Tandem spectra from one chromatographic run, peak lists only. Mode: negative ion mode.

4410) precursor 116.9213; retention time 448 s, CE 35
99.9252 (1000)
100.9255 (55)

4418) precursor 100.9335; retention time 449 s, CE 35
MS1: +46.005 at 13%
57.6135 (1000)
67.8922 (877)

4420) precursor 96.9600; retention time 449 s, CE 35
96.9595 (1000)
78.9585 (466)
79.9568 (374)
88.8840 (11)
51.9859 (11)
73.9750 (9)
73.9727 (9)

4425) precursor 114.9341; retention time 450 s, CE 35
97.9308 (1000)
114.9334 (893)
60.8960 (76)
86.0010 (69)

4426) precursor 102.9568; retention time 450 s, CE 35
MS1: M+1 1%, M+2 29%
91.4828 (1000)
50.4698 (939)
65.9960 (935)
89.8335 (897)

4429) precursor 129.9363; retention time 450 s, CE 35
61.9879 (1000)
88.0399 (92)
104.8650 (65)
69.0730 (65)
59.9315 (59)

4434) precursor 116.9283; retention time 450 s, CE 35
99.9252 (1000)
116.9279 (858)
100.9254 (54)

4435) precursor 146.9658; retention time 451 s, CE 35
61.9879 (1000)
102.9314 (220)
102.9370 (61)
89.0238 (47)
100.9329 (36)
100.9252 (31)
100.9601 (28)

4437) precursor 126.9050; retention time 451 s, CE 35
126.9044 (1000)
90.9329 (41)
73.8802 (40)
104.8951 (40)

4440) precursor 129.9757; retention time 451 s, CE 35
61.9879 (1000)
88.0400 (120)
57.6518 (73)
85.1466 (72)
73.9472 (66)
82.8267 (65)
108.7392 (61)

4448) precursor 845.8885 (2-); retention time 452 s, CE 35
845.8827 (1000)
115.0507 (662)
109.0164 (467)
181.0973 (419)
836.8787 (377)
225.0870 (288)
402.2123 (267)
145.0611 (216)
339.1654 (183)
113.0714 (173)
96.0086 (165)
384.2030 (158)
224.1394 (133)
256.1439 (112)
772.8293 (111)
173.4661 (88)
97.0399 (87)
180.1022 (86)

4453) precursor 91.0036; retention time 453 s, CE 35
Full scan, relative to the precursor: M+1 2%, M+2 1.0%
81.5200 (1000)
59.1810 (976)
86.7191 (961)
51.1593 (939)
71.5075 (921)
57.4271 (848)
77.0930 (827)
76.7458 (794)

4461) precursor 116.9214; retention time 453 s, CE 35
99.9252 (1000)
100.9254 (50)
73.0289 (10)

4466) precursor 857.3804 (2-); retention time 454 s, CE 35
148.7884 (1000)
115.0504 (846)
857.3788 (841)
148.7973 (734)
173.4697 (678)
148.7794 (676)
181.0972 (625)
148.7703 (599)
148.8058 (590)
819.9322 (409)
542.1264 (358)
109.0162 (357)
148.8153 (348)
487.2049 (333)
204.2635 (331)
623.5457 (310)
88.1753 (307)
888.9069 (303)

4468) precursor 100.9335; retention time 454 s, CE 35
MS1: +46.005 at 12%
68.7404 (1000)
53.1725 (838)
60.1777 (796)

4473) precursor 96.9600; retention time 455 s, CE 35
96.9595 (1000)
78.9585 (442)
79.9569 (393)
61.0006 (10)

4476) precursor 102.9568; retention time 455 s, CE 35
50.8701 (1000)
61.9931 (950)
54.7640 (866)
54.2638 (774)
57.4937 (773)
79.6318 (771)
91.6545 (736)
99.2368 (712)

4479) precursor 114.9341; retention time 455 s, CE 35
97.9308 (1000)
114.9334 (872)
88.2330 (97)
55.0382 (93)
90.5670 (88)
110.6125 (88)
73.6333 (84)
60.7989 (77)

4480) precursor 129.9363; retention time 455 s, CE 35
61.9879 (1000)
88.0398 (79)
118.8336 (63)
112.0760 (62)
90.9120 (57)
93.0621 (56)

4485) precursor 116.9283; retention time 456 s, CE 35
99.9252 (1000)
116.9278 (865)
100.9254 (49)

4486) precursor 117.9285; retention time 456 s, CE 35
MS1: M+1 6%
100.9254 (1000)
117.9280 (829)
99.9250 (116)
101.9235 (100)

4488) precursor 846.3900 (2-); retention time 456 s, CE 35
115.0506 (1000)
846.3848 (905)
181.0974 (456)
109.0162 (369)
225.0871 (296)
837.3770 (286)
173.4652 (264)
339.1650 (220)
402.2129 (216)
224.1394 (212)
237.1348 (207)
73.0401 (186)
113.0714 (149)
145.0606 (141)
384.2017 (137)
96.0086 (130)
205.4891 (124)
256.1435 (123)

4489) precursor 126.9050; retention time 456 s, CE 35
126.9044 (1000)
54.8926 (49)
109.0603 (48)
77.0161 (43)
57.9465 (43)
62.9598 (40)

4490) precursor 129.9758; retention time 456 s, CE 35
61.9879 (1000)
88.0398 (80)
63.9347 (50)
97.9307 (47)
75.9949 (44)

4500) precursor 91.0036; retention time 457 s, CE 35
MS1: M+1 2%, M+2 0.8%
52.7317 (1000)
66.8980 (908)
58.6801 (896)
62.6311 (858)
57.4215 (843)
53.2947 (816)
58.9792 (802)
53.1159 (772)

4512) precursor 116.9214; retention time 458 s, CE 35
99.9252 (1000)
100.9254 (60)

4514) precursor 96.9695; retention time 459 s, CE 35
78.9585 (1000)
79.9569 (770)

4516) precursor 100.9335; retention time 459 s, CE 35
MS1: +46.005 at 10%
69.3754 (1000)
91.8326 (999)
95.7466 (986)
55.5146 (970)
93.9712 (968)
88.3732 (953)
57.1356 (941)
89.2208 (932)
50.0961 (930)
50.4518 (917)
56.7400 (899)
76.1569 (876)
53.8985 (848)

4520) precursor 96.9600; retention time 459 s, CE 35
96.9595 (1000)
78.9585 (472)
79.9568 (330)
88.9124 (12)
91.0076 (12)
60.0323 (11)
55.9748 (10)

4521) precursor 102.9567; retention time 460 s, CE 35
83.1528 (1000)
62.7749 (902)

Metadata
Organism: Homo sapiens
Instrument: Thermo Fusion Tribrid Orbitrap
Sample: treatment: after FMT-AID; clinical group: ulcerative colitis; material: colon biopsy; sample source: Biopsy; factor: Post-FMT
Data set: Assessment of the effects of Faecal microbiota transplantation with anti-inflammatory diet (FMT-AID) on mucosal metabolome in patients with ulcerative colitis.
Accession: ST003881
